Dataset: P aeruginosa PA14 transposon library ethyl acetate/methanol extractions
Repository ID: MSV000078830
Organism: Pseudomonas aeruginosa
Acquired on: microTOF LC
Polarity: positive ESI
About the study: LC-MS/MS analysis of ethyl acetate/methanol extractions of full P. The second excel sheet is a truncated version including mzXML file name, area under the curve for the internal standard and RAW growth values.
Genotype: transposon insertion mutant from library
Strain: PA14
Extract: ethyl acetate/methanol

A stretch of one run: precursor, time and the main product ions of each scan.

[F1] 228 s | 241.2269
159.0655/403 | 172.0728/214 | 173.0819/67 | 176.0522/43 | 183.0671/55 | 184.0737/999 | 185.0826/306 | 186.0797/57 | 198.0962/58

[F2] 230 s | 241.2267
130.0635/77 | 146.0507/49 | 158.0648/54 | 159.0676/999 | 160.0707/49 | 168.0781/79 | 172.0773/206 | 173.0945/73 | 184.0760/250 | 185.0838/147

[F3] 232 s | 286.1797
89.0415/79 | 147.0693/129 | 158.0648/94 | 160.0742/81 | 162.0510/133 | 165.0739/76 | 166.0663/74 | 174.0538/68 | 183.0675/81 | 184.0760/266 | 186.0811/113 | 198.0903/390 | 199.0983/155 | 201.0714/70 | 216.1020/83 | 225.1241/107 | 240.1407/120 | 253.0437/76 | 268.1578/65 | 270.1817/70 | 276.1282/68 | 286.1789/999

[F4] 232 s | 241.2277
120.0550/54 | 159.0670/999 | 168.1014/91 | 172.0756/324 | 173.0797/71 | 184.0728/347 | 185.0783/296 | 188.9671/60 | 214.1574/85

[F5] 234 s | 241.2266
119.9573/172 | 130.0606/353 | 159.0688/836 | 172.0733/999 | 174.0959/258 | 184.0761/560 | 185.0882/172 | 186.0617/362 | 187.0947/190

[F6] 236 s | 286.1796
146.0558/100 | 158.0569/110 | 159.0678/219 | 162.0562/93 | 163.0603/80 | 172.0759/68 | 174.0528/68 | 175.0645/73 | 176.0730/184 | 183.0671/135 | 184.0741/471 | 185.0857/142 | 186.0538/143 | 188.0693/130 | 197.0875/86 | 198.0927/584 | 199.1004/150 | 200.0696/136 | 202.0880/96 | 212.1065/98 | 226.1271/114 | 286.1805/999

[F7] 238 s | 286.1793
130.0620/121 | 156.0811/123 | 158.0619/260 | 159.0675/569 | 160.0723/126 | 162.0573/164 | 170.0631/136 | 172.0780/218 | 174.0601/145 | 176.0610/76 | 183.0662/462 | 184.0752/528 | 185.0807/190 | 186.0535/265 | 188.0687/99 | 198.0899/553 | 199.0943/105 | 200.0759/98 | 212.1060/120 | 226.1228/155 | 241.1414/91 | 286.1798/999

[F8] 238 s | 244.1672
109.9883/45 | 128.0477/40 | 130.0711/89 | 154.0689/59 | 159.0678/480 | 160.0679/182 | 172.0769/197 | 173.0966/45 | 175.0608/83 | 184.0750/110 | 186.0563/74 | 188.0658/45 | 200.0695/45 | 201.0806/42 | 202.0942/45 | 244.1667/999

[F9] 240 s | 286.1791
144.0728/83 | 158.0613/79 | 159.0657/302 | 162.0552/314 | 168.0784/58 | 172.0784/159 | 175.0640/270 | 183.0660/178 | 184.0745/527 | 185.0834/87 | 186.0875/126 | 188.0734/112 | 196.0775/62 | 198.0917/493 | 199.0958/84 | 202.0900/67 | 212.1043/109 | 226.1295/52 | 240.1357/87 | 254.1501/49 | 284.2002/92 | 286.1786/999

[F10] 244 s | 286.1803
146.0576/102 | 158.0585/87 | 159.0663/481 | 160.0766/66 | 162.0565/214 | 172.0764/302 | 173.0756/78 | 175.0630/112 | 176.0690/104 | 183.0644/310 | 184.0760/402 | 185.0802/150 | 186.0874/107 | 188.0711/86 | 198.0918/404 | 199.0931/83 | 212.1102/107 | 226.1184/69 | 228.1377/82 | 240.1374/77 | 284.1948/66 | 286.1784/999

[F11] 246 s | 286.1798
130.0608/72 | 146.0561/87 | 158.0611/144 | 159.0672/648 | 160.0738/77 | 162.0547/169 | 171.0688/67 | 172.0757/251 | 174.0554/66 | 175.0626/130 | 176.0662/102 | 183.0670/131 | 184.0769/487 | 185.0849/88 | 186.0812/111 | 188.0682/117 | 198.0895/472 | 199.0954/207 | 202.0862/55 | 212.1062/64 | 240.1318/79 | 286.1785/999

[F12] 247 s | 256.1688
92.0617/100 | 146.0631/352 | 147.0719/192 | 159.0646/286 | 160.0756/83 | 168.0846/72 | 172.0730/183 | 173.0739/137 | 174.0535/157 | 175.0627/999 | 184.0772/524 | 185.0791/300 | 186.0561/581 | 187.0552/172 | 188.0673/355 | 189.0763/109 | 198.0815/86 | 200.0961/89 | 210.0850/89 | 214.0825/157 | 218.0362/92 | 246.1453/83

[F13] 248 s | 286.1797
158.0586/259 | 159.0670/749 | 160.0762/76 | 162.0527/214 | 172.0756/314 | 173.0827/63 | 174.0565/53 | 175.0617/105 | 176.0692/58 | 183.0671/190 | 184.0749/514 | 185.0833/129 | 186.0872/218 | 188.0709/72 | 198.0908/487 | 199.0944/107 | 200.0757/111 | 201.0785/64 | 212.1076/96 | 226.1222/80 | 240.1373/78 | 286.1792/999

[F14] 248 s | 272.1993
158.0574/38 | 159.0679/399 | 160.0738/45 | 162.0544/34 | 168.0785/28 | 172.0747/213 | 173.0792/57 | 184.0756/232 | 185.0815/179 | 186.0903/103 | 187.0920/22 | 198.0921/29 | 270.1838/489 | 272.1988/999

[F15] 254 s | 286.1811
130.0625/62 | 146.0604/77 | 158.0590/244 | 159.0673/625 | 160.0723/104 | 162.0547/180 | 172.0766/192 | 175.0631/85 | 176.0693/73 | 183.0675/187 | 184.0755/535 | 185.0798/132 | 186.0841/147 | 188.0686/70 | 198.0916/717 | 199.0948/133 | 202.0860/64 | 212.1053/110 | 226.1210/67 | 240.1359/87 | 268.1675/74 | 286.1792/999

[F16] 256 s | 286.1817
146.0586/42 | 156.0791/57 | 158.0604/136 | 159.0687/516 | 160.0740/85 | 162.0555/143 | 170.0607/57 | 172.0749/206 | 174.0559/42 | 175.0638/85 | 176.0694/78 | 183.0683/190 | 184.0752/597 | 185.0820/150 | 186.0788/83 | 188.0697/47 | 198.0913/693 | 199.0949/93 | 212.1066/93 | 226.1236/90 | 240.1374/84 | 286.1812/999

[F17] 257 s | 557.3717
260.1583/103 | 263.1298/46 | 270.1855/999 | 271.1884/169 | 272.1972/580 | 273.1994/166 | 274.1783/115 | 276.1495/53 | 286.1806/980 | 287.1812/380 | 288.2009/131 | 291.1453/52 | 297.1909/41 | 309.9171/43 | 331.1402/49 | 341.8268/49 | 390.8309/43 | 485.9968/55

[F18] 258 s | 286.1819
146.0593/54 | 156.0805/55 | 158.0605/177 | 159.0683/497 | 160.0729/69 | 162.0551/125 | 171.0676/43 | 172.0753/203 | 174.0552/68 | 175.0610/54 | 176.0699/70 | 183.0677/192 | 184.0763/594 | 185.0815/176 | 186.0800/82 | 188.0707/39 | 198.0916/621 | 199.0964/117 | 212.1056/95 | 226.1246/61 | 240.1379/87 | 286.1816/999

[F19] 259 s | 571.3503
286.1794/999 | 287.1858/124 | 288.1924/164

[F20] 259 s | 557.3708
160.0628/50 | 198.0923/47 | 212.1075/47 | 270.1843/808 | 271.1857/190 | 272.1999/633 | 273.2042/116 | 274.2055/101 | 286.1799/999 | 287.1847/276 | 288.1943/379 | 310.0740/44 | 343.2658/41 | 368.3183/41 | 409.2903/44 | 427.2268/56 | 521.1645/50

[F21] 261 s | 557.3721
162.0576/51 | 174.0536/48 | 184.0730/58 | 186.0902/46 | 229.1489/64 | 270.1826/999 | 271.1870/124 | 272.2002/660 | 272.8121/51 | 273.2036/89 | 285.2153/48 | 286.1807/753 | 287.1816/214 | 288.1919/445 | 289.1930/46 | 292.2989/50 | 298.2122/99 | 306.2024/53 | 331.2210/48 | 352.1680/48 | 363.8179/53 | 376.1393/50

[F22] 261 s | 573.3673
156.0848/134 | 159.0672/249 | 162.0495/104 | 203.1036/85 | 219.1673/104 | 230.1148/82 | 238.9684/82 | 272.1852/66 | 286.1773/999 | 287.1883/159 | 287.2967/68 | 288.1963/780 | 289.1982/183 | 294.1873/66 | 296.8719/107 | 298.2210/85 | 300.1979/110 | 338.0538/71 | 370.8669/66 | 402.1772/82 | 452.4631/112 | 552.3351/68

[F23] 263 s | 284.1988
146.0623/94 | 158.0591/503 | 159.0672/681 | 160.0779/183 | 162.0511/104 | 172.0767/368 | 174.0571/140 | 175.0615/287 | 176.0702/94 | 183.0679/358 | 184.0765/877 | 185.0816/239 | 186.0610/85 | 188.0686/78 | 198.0913/999 | 199.0929/137 | 200.1039/94 | 212.1056/202 | 226.1228/129 | 240.1425/169 | 254.1543/85 | 284.2022/382

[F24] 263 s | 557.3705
172.0785/41 | 185.0852/50 | 270.1851/999 | 271.1907/149 | 272.1997/562 | 273.2029/174 | 286.1819/373 | 287.1867/70 | 288.1976/517 | 289.2018/198

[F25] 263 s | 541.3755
270.1854/999 | 271.1879/135 | 272.1991/483 | 273.2055/73

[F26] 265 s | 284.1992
144.0472/71 | 146.0609/64 | 158.0588/235 | 159.0679/999 | 160.0727/79 | 162.0531/213 | 170.0598/88 | 172.0725/320 | 175.0641/263 | 183.0674/238 | 184.0755/764 | 185.0831/93 | 186.0617/79 | 188.0681/95 | 198.0919/875 | 199.0963/86 | 212.1079/162 | 214.1253/68 | 216.1061/61 | 240.1412/100 | 254.1533/74 | 284.2013/600

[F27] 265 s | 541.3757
270.1845/944 | 271.1893/131 | 272.1999/999 | 273.2033/175

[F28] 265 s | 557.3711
270.1852/999 | 271.1901/181 | 272.2002/949 | 273.2048/129 | 284.1986/80 | 286.1787/179 | 288.1957/833 | 289.1967/106

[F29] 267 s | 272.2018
159.0688/328 | 160.0713/35 | 168.0811/20 | 172.0767/172 | 173.0819/31 | 175.0633/24 | 184.0757/185 | 185.0820/113 | 186.0889/40 | 198.0897/19 | 270.1859/300 | 272.2016/999

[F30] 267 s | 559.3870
270.1839/776 | 271.1864/143 | 272.2009/999 | 273.2050/179 | 274.2097/50 | 288.1950/808 | 289.1975/138
